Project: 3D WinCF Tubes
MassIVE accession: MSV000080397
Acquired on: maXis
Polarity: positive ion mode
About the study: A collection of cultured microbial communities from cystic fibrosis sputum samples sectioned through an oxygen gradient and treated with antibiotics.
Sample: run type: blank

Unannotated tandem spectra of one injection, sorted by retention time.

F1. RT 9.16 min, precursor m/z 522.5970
DOMINANT [over 50%] at m/z 522.598.
MINOR [5 to 20%] at m/z 85.095, 117.076, 124.080, 184.076, 264.271, 270.313, 270.767, 339.222, 340.325, 409.406, 425.394, 439.323, 520.585.
TRACE [up to 5%] at m/z 239.242, 278.286, 279.222, 285.169, 311.056, 349.841, 385.691, 398.182, 450.366, 458.264, 459.409, 478.178, 492.661, 503.271, 505.173, 506.537, 518.679.

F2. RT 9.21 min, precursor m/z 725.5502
DOMINANT [over 50%] at m/z 184.073, 185.076.
MAJOR [20 to 50%] at m/z 542.482, 543.519, 544.504.
MINOR [5 to 20%] at m/z 104.102, 125.005, 146.988, 151.073, 179.065, 184.130, 186.081, 186.208, 188.076, 189.160, 230.083, 231.085, 233.226, 296.266, 298.971, 304.916, 327.151, 337.278, 398.289, 403.147, 439.381, 443.261, 545.514, 563.499, 635.254, 667.476, 668.497, 669.468, 670.459, 686.441, 723.612.

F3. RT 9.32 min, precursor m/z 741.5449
DOMINANT [over 50%] at m/z 184.073, 603.533.
MAJOR [20 to 50%] at m/z 164.009, 558.484, 599.502, 600.499, 601.512, 604.536, 682.473.
MINOR [5 to 20%] at m/z 79.051, 87.098, 113.129, 120.967, 123.120, 132.100, 141.122, 175.147, 216.015, 232.135, 263.230, 265.252, 308.289, 313.275, 556.507, 557.510, 558.554, 559.492, 570.527, 575.492, 577.511, 601.561, 602.526, 605.543, 680.507, 683.486, 741.545.

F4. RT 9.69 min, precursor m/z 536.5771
DOMINANT [over 50%] at m/z 536.577.
MINOR [5 to 20%] at m/z 102.094, 282.278, 284.299.
TRACE [up to 5%] at m/z 97.097, 99.064, 177.118, 184.074, 221.943, 247.244, 264.276, 265.274, 270.316, 272.278, 279.266, 280.253, 283.287, 285.300, 289.984, 299.305, 310.310, 324.797, 327.195, 365.115, 371.248, 401.171, 461.035, 470.068, 477.145, 491.546, 492.759, 493.448, 493.479, 533.383, 533.920, 534.835.

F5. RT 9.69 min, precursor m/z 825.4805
DOMINANT [over 50%] at m/z 184.073, 305.980.
MAJOR [20 to 50%] at m/z 185.078, 306.981, 825.489.
MINOR [5 to 20%] at m/z 104.105, 123.989, 136.163, 146.982, 169.123, 179.179, 197.077, 202.089, 207.999, 230.083, 247.920, 284.010, 289.994, 303.982, 305.868, 307.278, 366.355, 394.249, 441.234, 483.379, 526.359, 549.287, 630.624, 645.487, 697.463, 756.561, 757.544, 763.476, 813.758, 822.537, 822.638.

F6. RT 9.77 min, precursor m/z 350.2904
DOMINANT [over 50%] at m/z 184.073.
MAJOR [20 to 50%] at m/z 264.268.
MINOR [5 to 20%] at m/z 86.097, 95.087, 124.998, 185.075, 265.274.
TRACE [up to 5%] at m/z 78.108, 82.064, 83.050, 91.994, 98.983, 105.112, 109.105, 119.052, 133.067, 139.930, 165.111, 182.102, 183.957, 186.083, 189.118, 206.139, 225.116, 231.124, 232.119, 233.105, 248.149, 248.194, 249.129, 250.093, 251.989, 252.112, 256.262, 266.269, 266.291.

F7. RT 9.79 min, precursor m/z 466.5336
DOMINANT [over 50%] at m/z 466.535.
MINOR [5 to 20%] at m/z 85.099, 109.097, 115.078, 125.027, 131.069, 176.064, 178.156, 184.071, 203.062, 243.085, 258.007, 310.162, 340.953, 365.164, 377.220, 381.319, 407.253, 437.043, 459.477.
TRACE [up to 5%] at m/z 241.053, 255.176, 336.099, 337.077, 353.218, 387.242, 406.431, 423.187, 435.291, 450.433, 462.777, 464.515, 464.827.

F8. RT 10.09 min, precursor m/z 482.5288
DOMINANT [over 50%] at m/z 480.550.
MAJOR [20 to 50%] at m/z 226.249, 254.287, 464.515, 482.526.
MINOR [5 to 20%] at m/z 86.101, 87.098, 98.045, 118.911, 153.071, 177.107, 184.902, 202.083, 214.106, 229.281, 240.270, 242.284, 242.946, 243.132, 243.296, 249.160, 257.305, 258.272, 268.300, 282.318, 283.329, 284.150, 284.297, 324.363, 338.384, 341.331, 374.803, 458.672, 465.515, 469.790, 480.508.

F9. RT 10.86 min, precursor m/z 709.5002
DOMINANT [over 50%] at m/z 641.508.
MAJOR [20 to 50%] at m/z 184.075.
MINOR [5 to 20%] at m/z 86.928, 96.089, 164.002, 170.127, 176.067, 185.078, 213.043, 221.115, 232.081, 269.249, 271.983, 325.202, 327.227, 379.057, 382.338, 404.331, 423.029, 440.325, 468.333, 502.506, 571.570, 574.558, 611.513, 627.335, 628.610, 641.605, 642.524, 643.512, 644.513, 644.549, 687.216, 704.156, 705.565, 707.462.

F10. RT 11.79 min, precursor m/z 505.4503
DOMINANT [over 50%] at m/z 86.096, 89.057, 256.266, 284.298, 301.210, 443.266, 503.540.
MAJOR [20 to 50%] at m/z 113.057, 134.996, 149.859, 162.061, 167.007, 177.049, 178.820, 223.067, 230.143, 233.072, 236.239, 241.023, 249.886, 256.309, 265.913, 270.029, 270.320, 280.263, 286.074, 289.050, 310.881, 376.383, 404.210, 411.267, 435.495, 446.183, 480.546, 502.523, 503.283.

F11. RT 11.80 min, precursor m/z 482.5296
DOMINANT [over 50%] at m/z 480.548, 482.531.
MAJOR [20 to 50%] at m/z 254.284, 256.261, 464.520.
MINOR [5 to 20%] at m/z 88.079, 116.108, 134.019, 136.117, 148.003, 162.994, 163.146, 174.055, 175.003, 176.066, 190.017, 211.027, 226.251, 236.872, 242.844, 244.103, 255.284, 256.307, 257.264, 257.312, 258.283, 259.283, 284.301, 287.977, 326.334, 352.382, 381.347, 395.170, 423.196, 443.237, 465.517.

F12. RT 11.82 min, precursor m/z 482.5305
DOMINANT [over 50%] at m/z 480.520, 480.550, 482.528.
MAJOR [20 to 50%] at m/z 254.286.
MINOR [5 to 20%] at m/z 117.106, 125.094, 132.990, 135.003, 162.993, 173.989, 184.979, 226.252, 228.233, 228.266, 229.234, 239.147, 254.054, 255.288, 256.272, 258.280, 259.296, 282.117, 282.317, 284.285, 284.335, 287.318, 296.338, 324.153, 352.394, 362.185, 376.781, 381.321, 464.512, 465.519, 479.241, 480.990.

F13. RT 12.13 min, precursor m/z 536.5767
DOMINANT [over 50%] at m/z 536.577.
MAJOR [20 to 50%] at m/z 282.277, 299.303.
MINOR [5 to 20%] at m/z 102.090, 162.999, 163.098, 172.185, 175.011, 176.070, 201.088, 222.097, 235.010, 237.123, 239.108, 248.052, 250.132, 251.180, 255.054, 264.263, 280.241, 281.292, 283.281, 283.318, 284.298, 284.817, 285.304, 365.967, 377.184, 400.109, 411.151, 436.471, 492.551, 520.594, 534.262, 534.496, 534.615.

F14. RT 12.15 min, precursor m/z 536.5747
DOMINANT [over 50%] at m/z 264.263, 282.279.
MAJOR [20 to 50%] at m/z 82.066, 120.993, 156.999, 162.048, 176.064, 186.998, 214.022, 226.049, 231.061, 252.874, 254.290, 265.106, 268.317, 270.311, 273.927, 281.296, 283.293, 284.287, 285.302, 300.314, 335.153, 341.200, 350.370, 367.962, 381.911, 419.141, 423.352, 424.457, 461.940, 491.507, 492.550, 518.554, 533.356, 534.432.

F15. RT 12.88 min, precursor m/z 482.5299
DOMINANT [over 50%] at m/z 480.549.
MAJOR [20 to 50%] at m/z 254.285, 482.532.
MINOR [5 to 20%] at m/z 80.946, 104.009, 112.898, 114.088, 152.960, 158.069, 158.967, 162.048, 177.070, 184.978, 212.238, 226.277, 228.277, 240.051, 242.293, 255.289, 256.295, 258.277, 258.976, 259.280, 270.319, 282.305, 284.324, 286.315, 295.890, 335.367, 395.315, 402.258, 419.287, 450.505, 464.520, 464.558, 465.522.

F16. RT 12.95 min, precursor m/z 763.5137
DOMINANT [over 50%] at m/z 101.069, 184.072, 760.484.
MAJOR [20 to 50%] at m/z 164.010, 439.225, 625.511.
MINOR [5 to 20%] at m/z 102.077, 120.964, 120.990, 151.107, 161.976, 164.109, 165.873, 185.077, 186.072, 216.926, 301.161, 328.223, 333.113, 439.339, 480.244, 482.813, 549.081, 572.508, 595.110, 604.540, 607.391, 624.491, 627.641, 646.616, 667.014, 709.496, 746.495, 759.557, 761.587, 761.603.
